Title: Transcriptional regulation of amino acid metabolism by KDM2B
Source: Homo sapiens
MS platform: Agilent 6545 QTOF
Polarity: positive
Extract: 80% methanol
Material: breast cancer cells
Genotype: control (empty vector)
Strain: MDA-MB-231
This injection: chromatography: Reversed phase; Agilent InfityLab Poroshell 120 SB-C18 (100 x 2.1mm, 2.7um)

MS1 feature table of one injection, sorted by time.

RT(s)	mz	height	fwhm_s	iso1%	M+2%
925	257.2098	1.0e6	5	-	-
925	259.1892	7.3e5	4	16	-
925	311.3048	4.3e5	19	23	-
925	298.0805	1.6e5	34	-	-
925	498.2692	7.9e5	4	25	-
925	343.1534	7.4e5	6	25	-
925	274.2370	4.7e5	8	17	-
925	302.2684	2.6e5	6	-	-
926	458.1791	9.9e5	5	27	6
926	163.0750	9.1e5	4	-	-
926	360.1791	8.7e5	6	23	-
926	388.2114	2.9e5	5	27	-
928	362.2890	2.7e5	7	-	-
928	450.3200	1.8e5	4	-	-
928	281.2464	1.7e5	12	-	-
929	327.2522	2.0e5	10	-	-
929	287.2203	1.7e5	7	-	-
930	290.2320	4.3e5	4	-	-
930	301.2360	3.4e5	5	-	-
930	447.2815	2.1e5	3	43	-
930	221.1530	7.4e5	6	17	-
931	443.1111	3.7e5	5	30	-
931	452.3201	2.4e5	4	28	-
931	497.1584	2.0e5	5	34	-
932	307.2003	1.3e6	4	16	-
932	288.2526	1.3e6	5	17	-
932	426.3193	6.7e5	4	-	-
932	209.1530	3.6e5	24	-	-
932	469.2952	1.6e5	4	48	-
933	162.9886	7.0e5	6	-	-
933	471.1063	4.5e5	6	29	-
934	431.3838	8.2e5	21	28	-
934	236.0731	5.5e5	208	-	-
934	325.3199	4.9e5	10	19	-
934	269.2104	3.1e5	21	-	-
935	243.1949	6.0e5	12	-	-
935	215.1819	2.2e5	59	-	-
935	284.2938	2.8e5	5	-	-
935	343.1916	2.1e5	13	-	-
936	375.2185	6.1e5	18	-	-
